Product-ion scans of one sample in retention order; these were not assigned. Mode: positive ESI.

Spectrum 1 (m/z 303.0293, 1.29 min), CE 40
```
225.0423 / 9,
229.0007 / 19,
270.9670 / 48,
285.0193 / 17,
286.9981 / 100,
303.0291 / 23
```

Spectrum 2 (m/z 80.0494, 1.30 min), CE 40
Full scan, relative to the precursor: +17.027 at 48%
```
53.0387 / 1,
80.0493 / 100
```

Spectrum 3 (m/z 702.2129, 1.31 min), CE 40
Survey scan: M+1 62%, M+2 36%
```
73.0467 / 100,
91.0573 / 96,
223.0634 / 45,
225.0426 / 87,
285.0093 / 73,
299.0613 / 78,
355.0692 / 93,
359.0281 / 45,
371.1008 / 67,
429.0883 / 63
```

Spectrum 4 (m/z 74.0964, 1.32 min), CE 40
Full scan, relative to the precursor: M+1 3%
```
74.0601 / 3,
74.0963 / 100
```

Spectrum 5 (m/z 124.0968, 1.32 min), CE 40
```
83.0602 / 100,
107.0601 / 29
```

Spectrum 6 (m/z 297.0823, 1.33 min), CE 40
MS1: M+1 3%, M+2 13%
```
73.0467 / 60,
91.0573 / 19,
207.0328 / 6,
209.0107 / 5,
225.0426 / 29,
248.9881 / 22,
265.0194 / 30,
266.9986 / 92,
281.0504 / 56,
283.0300 / 100
```

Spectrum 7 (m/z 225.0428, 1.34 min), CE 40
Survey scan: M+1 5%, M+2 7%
```
73.0467 / 1,
191.0008 / 3,
192.9795 / 1,
192.9980 / 1,
207.0319 / 5,
209.0111 / 13,
209.0304 / 2,
210.9894 / 1,
211.0089 / 6,
225.0423 / 100
```

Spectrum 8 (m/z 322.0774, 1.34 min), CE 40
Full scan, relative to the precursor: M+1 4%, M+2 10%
```
73.0467 / 8,
265.0193 / 5,
266.9987 / 21,
281.0505 / 12,
283.0299 / 21,
299.0612 / 100
```

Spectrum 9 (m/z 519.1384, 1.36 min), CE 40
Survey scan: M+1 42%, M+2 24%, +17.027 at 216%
```
73.0467 / 49,
91.0573 / 22,
149.0447 / 34,
167.0552 / 35,
266.9984 / 16,
281.0505 / 14,
283.0298 / 17,
299.0612 / 100,
344.9760 / 27,
415.0364 / 21
```

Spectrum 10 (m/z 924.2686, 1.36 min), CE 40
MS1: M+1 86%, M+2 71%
```
73.0467 / 100,
91.0573 / 78,
167.0553 / 27,
225.0427 / 56,
285.0093 / 73,
299.0613 / 70,
355.0695 / 94,
359.0278 / 50,
371.1007 / 52,
429.0882 / 51
```

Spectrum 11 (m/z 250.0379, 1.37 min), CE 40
```
192.9801 / 14,
209.0108 / 16,
210.9902 / 24,
211.0094 / 6,
227.0212 / 71,
227.0410 / 40,
229.0007 / 100,
247.0118 / 7,
250.0343 / 4
```

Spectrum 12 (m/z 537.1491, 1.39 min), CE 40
```
73.0467 / 82,
91.0573 / 34,
149.0448 / 39,
167.0550 / 30,
225.0426 / 41,
285.0095 / 35,
299.0613 / 100,
300.0618 / 90,
355.0692 / 62,
504.1059 / 28
```

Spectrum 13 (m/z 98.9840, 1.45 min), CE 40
```
71.0493 / 2,
98.9841 / 100
```

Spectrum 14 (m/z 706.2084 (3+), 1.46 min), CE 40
```
184.0732 / 100,
223.0635 / 6,
287.0069 / 8,
301.0578 / 9,
357.0671 / 15,
361.0253 / 7,
373.0999 / 12,
374.1007 / 6,
431.0868 / 9,
433.0834 / 8
```

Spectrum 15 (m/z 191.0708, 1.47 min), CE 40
```
134.0125 / 6,
149.0448 / 10,
150.0448 / 46,
151.0241 / 14,
152.0241 / 45,
167.0553 / 20,
168.0558 / 100,
169.0344 / 12,
170.0347 / 40
```

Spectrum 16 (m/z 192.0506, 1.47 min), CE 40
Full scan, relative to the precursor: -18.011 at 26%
```
151.0246 / 32,
151.0420 / 13,
153.0203 / 13,
169.0351 / 100,
169.0527 / 49,
171.0309 / 24
```

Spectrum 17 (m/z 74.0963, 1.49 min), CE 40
```
74.0599 / 5,
74.0963 / 100
```

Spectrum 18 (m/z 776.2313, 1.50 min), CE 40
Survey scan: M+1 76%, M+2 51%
```
73.0467 / 100,
91.0574 / 35,
149.0446 / 21,
225.0425 / 40,
285.0093 / 48,
299.0613 / 52,
355.0693 / 58,
359.0279 / 23,
371.1010 / 32,
429.0878 / 24
```

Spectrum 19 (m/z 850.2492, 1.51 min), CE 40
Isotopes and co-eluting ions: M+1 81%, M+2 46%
```
73.0467 / 91,
91.0572 / 56,
167.0552 / 23,
225.0427 / 45,
285.0093 / 56,
299.0613 / 65,
355.0693 / 100,
359.0276 / 39,
371.1006 / 58,
429.0883 / 44
```

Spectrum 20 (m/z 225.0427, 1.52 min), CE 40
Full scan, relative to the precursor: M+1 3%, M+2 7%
```
73.0466 / 1,
191.0008 / 4,
192.9796 / 1,
192.9982 / 2,
207.0318 / 8,
209.0108 / 15,
209.0301 / 3,
210.9894 / 1,
211.0089 / 9,
225.0421 / 100
```

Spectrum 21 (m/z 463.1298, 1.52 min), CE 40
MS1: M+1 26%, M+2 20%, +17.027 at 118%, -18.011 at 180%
```
73.0467 / 38,
119.0855 / 17,
120.0892 / 20,
207.0325 / 18,
223.0635 / 67,
225.0427 / 100,
266.9993 / 16,
281.0504 / 23,
299.0612 / 75,
355.0703 / 25
```

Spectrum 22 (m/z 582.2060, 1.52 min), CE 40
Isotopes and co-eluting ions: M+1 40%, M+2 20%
```
57.0701 / 81,
73.0467 / 45,
147.1169 / 75,
223.0635 / 67,
234.0621 / 48,
337.0229 / 59,
355.0693 / 66,
371.1001 / 100,
526.1835 / 90,
575.0831 / 46
```

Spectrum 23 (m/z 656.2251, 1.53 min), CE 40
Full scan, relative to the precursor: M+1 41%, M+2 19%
```
50.9181 / 25,
59.0309 / 29,
89.0591 / 42,
116.0430 / 25,
133.0850 / 36,
223.0620 / 27,
230.8444 / 67,
252.9285 / 35,
320.2021 / 28,
639.3082 / 100
```

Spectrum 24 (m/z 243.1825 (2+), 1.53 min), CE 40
```
62.0601 / 13,
81.0698 / 18,
84.0807 / 7,
102.0912 / 100,
123.1166 / 39,
193.1384 / 25,
202.1068 / 8,
243.1826 / 87,
302.1959 / 32,
345.2377 / 7
```

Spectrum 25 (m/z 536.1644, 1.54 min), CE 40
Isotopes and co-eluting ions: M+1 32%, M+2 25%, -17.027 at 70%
```
73.0467 / 30,
91.0573 / 13,
149.0448 / 24,
167.0553 / 28,
281.0512 / 13,
283.0303 / 12,
299.0613 / 100,
344.9766 / 20,
415.0357 / 20,
503.1058 / 15
```

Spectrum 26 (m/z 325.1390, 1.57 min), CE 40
```
88.0756 / 5,
159.0762 / 5,
284.2943 / 100
```

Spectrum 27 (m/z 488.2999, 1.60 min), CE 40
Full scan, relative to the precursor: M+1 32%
```
74.0963 / 100
```

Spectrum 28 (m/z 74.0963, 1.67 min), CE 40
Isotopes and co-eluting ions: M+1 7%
```
74.0599 / 5,
74.0963 / 100
```

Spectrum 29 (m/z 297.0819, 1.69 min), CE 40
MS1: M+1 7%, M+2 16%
```
73.0467 / 61,
91.0572 / 15,
209.0110 / 8,
225.0428 / 25,
248.9881 / 19,
256.2633 / 100,
265.0195 / 36,
266.9988 / 87,
281.0507 / 83,
283.0300 / 77
```

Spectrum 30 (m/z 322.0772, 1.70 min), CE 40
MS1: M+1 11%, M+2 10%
```
73.0467 / 9,
248.9882 / 4,
265.0194 / 7,
266.9988 / 20,
281.0506 / 14,
283.0300 / 20,
299.0613 / 100
```

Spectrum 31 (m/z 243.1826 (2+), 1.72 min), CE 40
```
62.0600 / 10,
81.0696 / 17,
84.0807 / 8,
85.0647 / 8,
102.0912 / 100,
123.1166 / 33,
193.1382 / 22,
202.1066 / 12,
243.1827 / 95,
302.1957 / 30
```

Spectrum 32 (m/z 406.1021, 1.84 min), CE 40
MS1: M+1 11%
```
223.0617 / 45,
225.0423 / 100,
299.0584 / 50,
304.2729 / 46
```

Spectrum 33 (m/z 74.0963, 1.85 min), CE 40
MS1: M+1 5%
```
74.0600 / 4,
74.0963 / 100
```

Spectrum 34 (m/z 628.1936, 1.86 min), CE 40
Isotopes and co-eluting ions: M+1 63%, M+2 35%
```
73.0466 / 92,
91.0573 / 88,
223.0632 / 52,
225.0424 / 84,
268.9781 / 21,
285.0090 / 84,
299.0616 / 66,
355.0692 / 100,
359.0300 / 26,
371.1006 / 76
```

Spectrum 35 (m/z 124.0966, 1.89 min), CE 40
```
66.0338 / 9,
83.0602 / 100,
107.0602 / 28
```

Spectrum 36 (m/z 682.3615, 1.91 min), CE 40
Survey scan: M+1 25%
```
83.0485 / 20,
119.0852 / 41,
301.2694 / 20,
304.2863 / 19,
337.0222 / 37,
393.0822 / 23,
525.1710 / 22,
581.2391 / 35,
637.3057 / 100,
682.3609 / 21
```

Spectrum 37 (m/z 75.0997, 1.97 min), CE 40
```
58.0286 / 2,
75.0996 / 100
```

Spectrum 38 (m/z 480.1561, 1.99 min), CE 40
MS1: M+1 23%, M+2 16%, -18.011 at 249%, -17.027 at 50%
```
85.8643 / 16,
223.0635 / 57,
225.0418 / 100,
225.9511 / 16,
232.0807 / 28,
297.0812 / 22,
299.0614 / 60,
314.7968 / 16,
339.2890 / 37,
355.0679 / 27
```

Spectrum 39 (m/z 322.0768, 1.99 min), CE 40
```
73.0467 / 7,
91.0571 / 4,
265.0188 / 5,
266.9991 / 20,
281.0506 / 13,
283.0299 / 25,
299.0612 / 100
```

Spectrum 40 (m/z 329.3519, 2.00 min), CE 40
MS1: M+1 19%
```
98.9841 / 100,
132.8607 / 8,
138.0149 / 8,
174.9920 / 15,
185.9071 / 9,
230.7691 / 18
```

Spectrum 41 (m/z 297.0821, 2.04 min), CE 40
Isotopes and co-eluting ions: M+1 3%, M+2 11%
```
73.0467 / 40,
91.0574 / 25,
225.0425 / 28,
227.2304 / 15,
248.9876 / 11,
256.2632 / 90,
265.0208 / 15,
266.9986 / 77,
281.0504 / 36,
283.0298 / 100
```

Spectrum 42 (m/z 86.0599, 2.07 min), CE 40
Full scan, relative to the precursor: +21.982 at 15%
```
69.0335 / 6,
86.0599 / 100
```

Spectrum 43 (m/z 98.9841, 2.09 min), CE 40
```
69.9914 / 2,
71.0491 / 3,
81.0695 / 3,
82.0284 / 6,
98.9839 / 100
```

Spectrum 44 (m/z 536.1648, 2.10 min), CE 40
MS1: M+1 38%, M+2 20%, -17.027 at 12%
```
73.0466 / 27,
91.0573 / 22,
149.0448 / 24,
167.0551 / 33,
281.0507 / 12,
283.0290 / 10,
299.0613 / 100,
344.9748 / 12,
415.0367 / 11,
503.1060 / 13
```

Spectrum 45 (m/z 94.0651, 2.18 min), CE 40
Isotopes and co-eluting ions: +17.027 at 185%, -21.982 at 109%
```
69.6671 / 1,
94.0650 / 100
```

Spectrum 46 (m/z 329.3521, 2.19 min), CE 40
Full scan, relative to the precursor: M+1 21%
```
87.9209 / 7,
98.9840 / 100,
174.9921 / 14,
292.9772 / 7,
309.1001 / 7
```

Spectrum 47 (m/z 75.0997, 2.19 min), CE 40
```
53.4543 / 1,
60.4943 / 2,
65.3659 / 2,
67.2037 / 1,
68.6266 / 1,
75.0996 / 100
```

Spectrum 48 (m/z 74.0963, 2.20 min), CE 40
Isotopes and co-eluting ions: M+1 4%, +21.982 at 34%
```
74.0600 / 4,
74.0963 / 100
```

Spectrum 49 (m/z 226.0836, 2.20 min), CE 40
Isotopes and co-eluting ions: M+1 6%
```
50.9759 / 49,
87.0442 / 62,
143.8925 / 56,
155.8710 / 52,
198.1115 / 82,
210.0125 / 73,
226.0833 / 100
```

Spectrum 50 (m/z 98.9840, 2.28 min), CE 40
```
72.0806 / 5,
98.9840 / 100
```

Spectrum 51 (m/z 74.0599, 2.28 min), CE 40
```
74.0599 / 4,
74.0963 / 100
```

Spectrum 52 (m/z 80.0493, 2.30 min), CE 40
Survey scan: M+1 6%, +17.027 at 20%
```
80.0493 / 100
```

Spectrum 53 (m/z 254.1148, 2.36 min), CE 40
```
74.0963 / 100,
98.9845 / 4
```

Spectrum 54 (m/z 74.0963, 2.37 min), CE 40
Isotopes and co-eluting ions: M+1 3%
```
57.0449 / 1,
74.0963 / 100
```

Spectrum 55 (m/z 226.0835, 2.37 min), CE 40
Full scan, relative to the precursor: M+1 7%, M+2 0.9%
```
70.9274 / 39,
226.0838 / 100
```

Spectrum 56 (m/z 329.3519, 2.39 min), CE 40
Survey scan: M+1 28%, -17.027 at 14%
```
98.9841 / 100,
174.9918 / 10,
176.9888 / 7,
304.2759 / 4
```

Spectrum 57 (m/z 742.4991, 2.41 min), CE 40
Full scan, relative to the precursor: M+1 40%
```
159.0764 / 100,
230.1080 / 16,
304.3028 / 20,
307.1297 / 19,
418.0606 / 16,
473.1909 / 83,
475.3366 / 15,
529.2521 / 23,
742.4924 / 70
```

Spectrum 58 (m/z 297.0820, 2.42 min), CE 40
```
73.0466 / 56,
91.0572 / 24,
225.0425 / 31,
228.8620 / 25,
228.8852 / 13,
256.2635 / 76,
265.0191 / 16,
266.9986 / 93,
281.0519 / 36,
283.0299 / 100
```

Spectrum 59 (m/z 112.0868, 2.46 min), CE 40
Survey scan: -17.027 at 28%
```
56.0494 / 12,
57.0449 / 32,
65.0663 / 15,
69.0699 / 15,
70.0651 / 46,
84.0809 / 14,
95.0604 / 47,
112.0866 / 100
```

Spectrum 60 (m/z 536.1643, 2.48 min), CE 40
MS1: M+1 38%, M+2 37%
```
73.0469 / 31,
91.0572 / 30,
149.0444 / 25,
167.0555 / 48,
225.0414 / 13,
283.0291 / 17,
299.0616 / 100,
344.9753 / 20,
415.0356 / 17,
503.1051 / 13
```

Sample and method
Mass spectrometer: Thermo Q Exactive HF-X Orbitrap
Sample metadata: method: data-dependent MS/MS, positive mode; run type: pooled QC; chromatography: HILIC; SeQuant ZIC- pHILIC (150 x 2.1mm,5um); material: Brain
Data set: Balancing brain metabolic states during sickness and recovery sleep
